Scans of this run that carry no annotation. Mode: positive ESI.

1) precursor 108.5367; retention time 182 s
Ion m/z & norm. int. \\
87.0036 & 886 \\
95.0145 & 857 \\
95.0324 & 943 \\
96.0079 & 1000 \\
107.0203 & 686 \\

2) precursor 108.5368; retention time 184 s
Ion m/z & norm. int. \\
87.0042 & 341 \\
96.0091 & 443 \\
97.5142 & 103 \\
98.5139 & 1000 \\
106.5016 & 143 \\

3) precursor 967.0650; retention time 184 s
Ion m/z & norm. int. \\
175.9906 & 25 \\
236.9828 & 44 \\
238.9525 & 34 \\
341.9355 & 29 \\
345.2284 & 29 \\
419.9859 & 41 \\
436.9341 & 32 \\
453.9586 & 26 \\
454.9178 & 40 \\
478.8317 & 37 \\
503.9502 & 33 \\
601.1771 & 30 \\
604.7985 & 29 \\
605.7131 & 30 \\
670.6602 & 44 \\
677.9730 & 92 \\
703.6575 & 29 \\
704.7174 & 32 \\
727.7012 & 28 \\
761.6165 & 32 \\
768.6423 & 30 \\
771.0654 & 28 \\
788.5655 & 33 \\
789.9191 & 36 \\
789.9891 & 166 \\
790.8919 & 28 \\
798.0840 & 39 \\
806.4720 & 37 \\
814.1603 & 29 \\
848.7630 & 44 \\
881.4252 & 34 \\
921.5837 & 34 \\
922.0073 & 1000 \\
922.9141 & 33 \\
923.0220 & 139 \\
923.1335 & 28 \\

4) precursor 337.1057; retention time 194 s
Ion m/z & norm. int. \\
100.9335 & 64 \\
144.0948 & 64 \\
147.1111 & 45 \\
169.1086 & 67 \\
221.1916 & 45 \\
249.0848 & 62 \\
252.0608 & 54 \\
259.9702 & 82 \\
260.9026 & 52 \\
263.0814 & 49 \\
269.9279 & 92 \\
277.9068 & 92 \\
282.1050 & 87 \\
284.9250 & 62 \\
294.9158 & 64 \\
295.9221 & 30 \\
296.9222 & 97 \\
299.9053 & 59 \\
301.9770 & 45 \\
307.2198 & 35 \\
312.9306 & 129 \\
314.9272 & 54 \\
316.8764 & 49 \\
317.9068 & 49 \\
337.1029 & 1000 \\

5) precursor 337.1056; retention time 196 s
Ion m/z & norm. int. \\
81.0631 & 62 \\
235.1293 & 40 \\
245.9123 & 32 \\
251.0494 & 65 \\
258.9301 & 50 \\
277.9048 & 32 \\
280.8839 & 77 \\
294.9162 & 67 \\
308.9137 & 52 \\
312.9296 & 146 \\
314.9209 & 52 \\
316.8997 & 72 \\
318.9290 & 45 \\
319.2294 & 32 \\
324.9097 & 35 \\
327.9231 & 74 \\
334.8966 & 72 \\
337.1023 & 1000 \\

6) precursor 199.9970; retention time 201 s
Ion m/z & norm. int. \\
125.0026 & 134 \\
125.9560 & 72 \\
130.0785 & 87 \\
134.9806 & 76 \\
135.9456 & 65 \\
140.9616 & 105 \\
143.0829 & 65 \\
149.0116 & 83 \\
155.0850 & 94 \\
157.9602 & 170 \\
158.0026 & 224 \\
158.9604 & 90 \\
162.0443 & 126 \\
174.9547 & 69 \\
174.9688 & 79 \\
174.9865 & 61 \\
176.0094 & 448 \\
176.9474 & 101 \\
176.9829 & 343 \\
193.9599 & 87 \\
193.9818 & 105 \\
194.0445 & 90 \\
197.0452 & 87 \\
197.9504 & 94 \\
199.9982 & 1000 \\

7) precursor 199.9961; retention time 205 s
Ion m/z & norm. int. \\
105.0344 & 82 \\
106.9918 & 164 \\
113.9151 & 97 \\
125.0017 & 71 \\
128.9487 & 112 \\
131.0101 & 108 \\
135.9484 & 56 \\
156.9586 & 63 \\
158.0040 & 74 \\
160.9612 & 78 \\
170.9563 & 78 \\
175.9736 & 145 \\
176.0152 & 439 \\
176.9809 & 513 \\
177.0557 & 100 \\
185.9366 & 108 \\
185.9743 & 126 \\
188.0078 & 93 \\
188.0871 & 138 \\
193.9843 & 104 \\
194.9871 & 420 \\
199.9968 & 1000 \\

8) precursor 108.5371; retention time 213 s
Ion m/z & norm. int. \\
86.5213 & 113 \\
87.0043 & 395 \\
96.0093 & 70 \\
97.5096 & 94 \\
98.0147 & 121 \\
98.5122 & 1000 \\
106.6347 & 137 \\

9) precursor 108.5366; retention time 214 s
Ion m/z & norm. int. \\
87.0060 & 1000 \\
95.0318 & 217 \\
96.0089 & 481 \\
107.0235 & 171 \\

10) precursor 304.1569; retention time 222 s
Ion m/z & norm. int. \\
113.0579 & 85 \\
115.0636 & 100 \\
195.0593 & 161 \\
200.9944 & 81 \\
204.8789 & 213 \\
217.0439 & 208 \\
224.0900 & 123 \\
227.0734 & 109 \\
229.0536 & 123 \\
229.0841 & 104 \\
232.9532 & 52 \\
243.1018 & 142 \\
246.8881 & 66 \\
248.9407 & 104 \\
255.1891 & 57 \\
259.0911 & 1000 \\
273.8998 & 100 \\
275.0161 & 85 \\
276.9143 & 133 \\
280.9384 & 81 \\
281.0594 & 90 \\
283.0373 & 109 \\
290.0078 & 180 \\
290.0742 & 284 \\
291.0555 & 90 \\
299.9008 & 66 \\
302.1405 & 104 \\
302.2739 & 95 \\

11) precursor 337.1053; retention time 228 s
Ion m/z & norm. int. \\
234.9599 & 50 \\
243.9322 & 91 \\
248.9372 & 53 \\
276.9073 & 33 \\
282.8565 & 67 \\
284.9979 & 41 \\
291.0739 & 33 \\
294.9192 & 57 \\
298.9299 & 55 \\
299.8709 & 81 \\
304.9467 & 41 \\
308.9092 & 57 \\
312.9380 & 55 \\
316.9835 & 41 \\
317.9352 & 41 \\
320.8241 & 69 \\
337.1019 & 1000 \\

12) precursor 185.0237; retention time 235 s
Ion m/z & norm. int. \\
75.0220 & 353 \\
99.0612 & 368 \\
114.9617 & 382 \\
124.0398 & 382 \\
127.0406 & 338 \\
133.9871 & 662 \\
142.9812 & 544 \\
143.9956 & 985 \\
149.1271 & 294 \\
152.0315 & 412 \\
156.9805 & 338 \\
160.9682 & 412 \\
161.0317 & 412 \\
163.1142 & 706 \\
163.9421 & 338 \\
170.0476 & 853 \\
170.9667 & 382 \\
172.9696 & 1000 \\
173.0484 & 632 \\
174.9769 & 353 \\
176.0646 & 515 \\
181.1211 & 603 \\

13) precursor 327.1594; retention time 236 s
Ion m/z & norm. int. \\
98.0197 & 93 \\
123.1237 & 135 \\
151.1539 & 78 \\
176.9061 & 93 \\
197.0950 & 66 \\
201.0438 & 57 \\
202.0268 & 66 \\
211.0696 & 105 \\
214.0558 & 57 \\
216.9799 & 57 \\
227.0666 & 105 \\
229.0533 & 90 \\
239.0387 & 87 \\
241.0499 & 63 \\
242.9593 & 87 \\
243.0770 & 72 \\
243.1029 & 84 \\
245.0116 & 78 \\
246.8917 & 60 \\
252.1144 & 90 \\
259.0915 & 189 \\
263.9014 & 72 \\
267.0031 & 81 \\
268.1313 & 60 \\
269.8850 & 72 \\
271.0993 & 153 \\
272.0909 & 78 \\
279.9482 & 60 \\
286.1144 & 105 \\
291.0840 & 75 \\
296.9079 & 162 \\
301.9229 & 99 \\
303.0471 & 69 \\
312.0227 & 66 \\
325.2531 & 72 \\
327.1634 & 1000 \\

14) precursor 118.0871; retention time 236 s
Ion m/z & norm. int. \\
115.0067 & 72 \\
118.0882 & 1000 \\

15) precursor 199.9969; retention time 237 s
Ion m/z & norm. int. \\
121.0102 & 91 \\
123.0837 & 97 \\
125.0027 & 166 \\
140.9812 & 47 \\
149.9709 & 72 \\
158.0046 & 247 \\
158.9650 & 62 \\
170.0202 & 78 \\
172.9718 & 75 \\
174.9809 & 116 \\
175.9784 & 203 \\
176.0143 & 188 \\
176.9613 & 62 \\
176.9867 & 184 \\
177.0119 & 106 \\
177.9824 & 50 \\
185.0486 & 75 \\
194.9912 & 278 \\
199.9970 & 1000 \\

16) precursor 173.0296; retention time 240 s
Ion m/z & norm. int. \\
120.0197 & 84 \\
131.9997 & 202 \\
143.9957 & 51 \\
148.9779 & 111 \\
149.0034 & 63 \\
149.0991 & 60 \\
150.0137 & 1000 \\
150.9525 & 42 \\
151.0113 & 102 \\
152.0219 & 217 \\
160.0910 & 60 \\
164.1403 & 96 \\

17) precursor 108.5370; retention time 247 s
Ion m/z & norm. int. \\
87.0063 & 161 \\
96.0127 & 181 \\
97.5135 & 64 \\
98.5130 & 1000 \\
99.9472 & 58 \\

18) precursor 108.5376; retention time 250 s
Ion m/z & norm. int. \\
87.0069 & 891 \\
95.0327 & 274 \\
96.0144 & 1000 \\
100.9426 & 205 \\

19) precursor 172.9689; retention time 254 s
Ion m/z & norm. int. \\
131.9756 & 136 \\
132.0045 & 188 \\
134.0108 & 144 \\
142.9834 & 66 \\
143.9950 & 59 \\
149.9893 & 81 \\
150.0147 & 1000 \\

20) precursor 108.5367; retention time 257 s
Ion m/z & norm. int. \\
86.5341 & 100 \\
87.0082 & 84 \\
96.0082 & 175 \\
97.3224 & 34 \\
98.5124 & 1000 \\
106.5382 & 125 \\

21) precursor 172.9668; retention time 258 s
Ion m/z & norm. int. \\
103.0366 & 144 \\
122.0176 & 349 \\
131.9192 & 102 \\
132.0054 & 270 \\
138.9486 & 93 \\
149.9918 & 130 \\
150.0165 & 1000 \\
151.0143 & 121 \\
151.9756 & 74 \\
154.9638 & 88 \\
156.9736 & 135 \\
162.9936 & 135 \\
170.0377 & 121 \\

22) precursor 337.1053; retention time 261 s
Ion m/z & norm. int. \\
110.0703 & 38 \\
117.0893 & 96 \\
217.0217 & 41 \\
258.8984 & 49 \\
261.1207 & 66 \\
263.0623 & 60 \\
276.9175 & 82 \\
277.3102 & 85 \\
284.9487 & 41 \\
287.8701 & 66 \\
294.9221 & 167 \\
295.9023 & 60 \\
297.8982 & 76 \\
300.7404 & 52 \\
302.8902 & 55 \\
303.0545 & 30 \\
304.0583 & 82 \\
308.9083 & 107 \\
310.8960 & 66 \\
312.9301 & 309 \\
313.9404 & 63 \\
314.9291 & 52 \\
318.9182 & 60 \\
330.3762 & 60 \\
330.9322 & 76 \\
332.9373 & 41 \\
337.1063 & 1000 \\

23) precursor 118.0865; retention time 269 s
Ion m/z & norm. int. \\
78.9837 & 77 \\
118.0875 & 1000 \\

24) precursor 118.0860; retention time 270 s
Ion m/z & norm. int. \\
76.9253 & 78 \\
118.0871 & 1000 \\

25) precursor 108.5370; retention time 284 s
Ion m/z & norm. int. \\
87.0052 & 368 \\
90.9023 & 66 \\
96.0096 & 116 \\
97.5299 & 50 \\
98.5126 & 1000 \\
105.5210 & 94 \\
106.5433 & 91 \\

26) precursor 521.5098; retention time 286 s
Ion m/z & norm. int. \\
136.9910 & 143 \\
165.9460 & 80 \\
168.9754 & 127 \\
175.9848 & 118 \\
223.0621 & 101 \\
229.0935 & 93 \\
246.9265 & 80 \\
265.0743 & 135 \\
276.8773 & 127 \\
313.8488 & 131 \\
320.9104 & 105 \\
327.1617 & 89 \\
344.9205 & 97 \\
366.2980 & 131 \\
371.9668 & 101 \\
382.8489 & 135 \\
386.6728 & 110 \\
391.8974 & 139 \\
404.4864 & 101 \\
433.4825 & 89 \\
440.4568 & 97 \\
447.8839 & 97 \\
456.0510 & 135 \\
456.8291 & 143 \\
463.0063 & 97 \\
486.8457 & 89 \\
489.6921 & 101 \\
496.7758 & 156 \\
498.4964 & 1000 \\
498.9613 & 122 \\
507.5013 & 827 \\
507.9987 & 139 \\
510.0052 & 84 \\
510.1977 & 93 \\
516.5092 & 190 \\
519.0204 & 224 \\

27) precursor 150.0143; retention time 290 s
Ion m/z & norm. int. \\
118.0135 & 186 \\
122.0155 & 181 \\
126.9918 & 124 \\
132.0041 & 462 \\
141.0308 & 133 \\
150.0150 & 1000 \\

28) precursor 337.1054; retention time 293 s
Ion m/z & norm. int. \\
158.9641 & 36 \\
197.0045 & 36 \\
199.9545 & 31 \\
229.0922 & 76 \\
234.9490 & 50 \\
256.8908 & 44 \\
272.8883 & 47 \\
276.8918 & 45 \\
290.8650 & 32 \\
290.8926 & 74 \\
292.9645 & 28 \\
293.1095 & 26 \\
294.9132 & 42 \\
305.9010 & 34 \\
308.9105 & 112 \\
312.9331 & 57 \\
313.9126 & 24 \\
317.8419 & 29 \\
319.9342 & 40 \\
321.3901 & 36 \\
331.8684 & 39 \\
337.1041 & 1000 \\

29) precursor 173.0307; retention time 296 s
Ion m/z & norm. int. \\
99.0021 & 93 \\
122.0129 & 105 \\
131.9288 & 77 \\
132.0022 & 93 \\
133.9253 & 73 \\
135.9901 & 129 \\
143.9857 & 89 \\
148.0174 & 141 \\
150.0149 & 1000 \\
151.0245 & 89 \\
156.9587 & 89 \\
162.0048 & 56 \\
170.0400 & 133 \\

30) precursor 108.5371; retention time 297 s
Ion m/z & norm. int. \\
82.9983 & 658 \\
89.0123 & 869 \\
96.0089 & 763 \\
98.0151 & 1000 \\

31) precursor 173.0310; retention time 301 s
Ion m/z & norm. int. \\
88.0168 & 82 \\
122.0153 & 79 \\
127.0227 & 112 \\
130.0132 & 49 \\
131.9764 & 56 \\
132.0056 & 59 \\
143.9958 & 66 \\
145.0066 & 105 \\
149.9370 & 72 \\
149.9846 & 201 \\
150.0142 & 1000 \\
152.1772 & 46 \\
155.1068 & 86 \\
167.9510 & 79 \\
173.0276 & 82 \\

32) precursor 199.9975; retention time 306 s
Ion m/z & norm. int. \\
106.9759 & 43 \\
122.9533 & 102 \\
151.0283 & 75 \\
152.9984 & 67 \\
155.0860 & 83 \\
158.0028 & 173 \\
158.9640 & 240 \\
160.9662 & 114 \\
164.9677 & 102 \\
165.0236 & 94 \\
167.0384 & 126 \\
170.9640 & 71 \\
174.9561 & 79 \\
175.9784 & 102 \\
176.0108 & 217 \\
176.0417 & 106 \\
176.8178 & 106 \\
176.9338 & 102 \\
176.9667 & 213 \\
177.0510 & 240 \\
177.9496 & 102 \\
180.0040 & 110 \\
181.0142 & 71 \\
181.9206 & 63 \\
182.9682 & 94 \\
185.0343 & 110 \\
193.9805 & 63 \\
194.0540 & 118 \\
194.9761 & 110 \\
197.0547 & 224 \\
199.9967 & 1000 \\

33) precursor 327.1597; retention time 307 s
Ion m/z & norm. int. \\
84.9622 & 67 \\
98.9774 & 61 \\
117.9433 & 61 \\
183.0912 & 61 \\
198.0688 & 64 \\
202.0967 & 110 \\
212.9312 & 104 \\
213.0571 & 55 \\
217.0475 & 98 \\
220.8662 & 83 \\
225.0784 & 52 \\
228.0812 & 119 \\
229.0509 & 110 \\
233.9195 & 73 \\
238.9778 & 76 \\
239.0707 & 89 \\
240.0827 & 113 \\
241.0502 & 70 \\
257.0763 & 147 \\
258.9229 & 73 \\
259.0966 & 61 \\
260.9219 & 89 \\
261.9066 & 67 \\
268.9432 & 58 \\
269.9265 & 83 \\
270.1147 & 61 \\
271.0773 & 83 \\
271.1091 & 110 \\
278.9410 & 92 \\
285.1044 & 58 \\
286.1117 & 58 \\
297.1125 & 116 \\
298.1172 & 55 \\
305.0386 & 80 \\
310.9261 & 95 \\
327.1627 & 1000 \\

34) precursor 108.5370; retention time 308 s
Ion m/z & norm. int. \\
87.0048 & 634 \\
96.0100 & 1000 \\

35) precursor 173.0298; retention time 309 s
Ion m/z & norm. int. \\
109.9632 & 82 \\
117.0350 & 86 \\
119.0164 & 151 \\
132.0044 & 204 \\
143.9969 & 200 \\
148.0219 & 90 \\
148.9879 & 53 \\
149.0096 & 118 \\
149.9299 & 69 \\
150.0165 & 1000 \\
151.0222 & 114 \\
161.9917 & 78 \\
162.0090 & 73 \\
170.0237 & 122 \\

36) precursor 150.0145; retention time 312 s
Ion m/z & norm. int. \\
122.0181 & 49 \\
127.0043 & 156 \\
132.0014 & 223 \\
150.0171 & 1000 \\

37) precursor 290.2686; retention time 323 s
Ion m/z & norm. int. \\
141.0060 & 104 \\
152.0602 & 116 \\
205.7708 & 104 \\
229.0871 & 112 \\
232.9310 & 71 \\
242.2523 & 398 \\
244.0229 & 79 \\
245.1133 & 91 \\
248.9453 & 91 \\
251.0649 & 465 \\
262.9120 & 87 \\
264.0279 & 95 \\
266.0730 & 241 \\
267.9343 & 104 \\
269.0793 & 104 \\
275.2627 & 79 \\
282.0099 & 83 \\
288.2603 & 83 \\
290.2664 & 1000 \\

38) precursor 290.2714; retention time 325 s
Ion m/z & norm. int. \\
90.9780 & 244 \\
118.0834 & 85 \\
122.0783 & 97 \\
139.0124 & 109 \\
159.0489 & 66 \\
202.8911 & 97 \\
219.9243 & 54 \\
229.0900 & 225 \\
242.2460 & 376 \\
251.0655 & 229 \\
252.0622 & 116 \\
262.0915 & 132 \\
266.9593 & 93 \\
269.0785 & 136 \\
275.0779 & 225 \\
290.2679 & 1000 \\

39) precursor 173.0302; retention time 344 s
Ion m/z & norm. int. \\
119.9559 & 141 \\
122.0169 & 154 \\
124.0341 & 150 \\
131.0138 & 98 \\
131.9961 & 94 \\
132.0092 & 98 \\
137.1003 & 158 \\
145.0354 & 56 \\
149.0043 & 85 \\
150.0127 & 1000 \\
152.0096 & 201 \\
161.0420 & 154 \\
168.0618 & 115 \\

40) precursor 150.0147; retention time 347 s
Ion m/z & norm. int. \\
122.0236 & 131 \\
122.9994 & 105 \\
132.0057 & 210 \\
136.9923 & 135 \\
146.0293 & 131 \\
150.0157 & 1000 \\

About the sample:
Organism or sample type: Citrus sinensis
Acquired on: maXis 4G
Preparation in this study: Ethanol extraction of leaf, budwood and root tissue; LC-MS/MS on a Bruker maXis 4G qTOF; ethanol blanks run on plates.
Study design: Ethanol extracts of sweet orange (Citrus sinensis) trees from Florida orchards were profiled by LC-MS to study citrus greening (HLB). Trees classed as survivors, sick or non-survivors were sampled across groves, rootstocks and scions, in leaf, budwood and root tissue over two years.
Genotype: rootstock Swingle
Extract: ethanol
Disease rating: 5
Material: Roots
Strain: Valencia scion
Setting: orchard grove
Project: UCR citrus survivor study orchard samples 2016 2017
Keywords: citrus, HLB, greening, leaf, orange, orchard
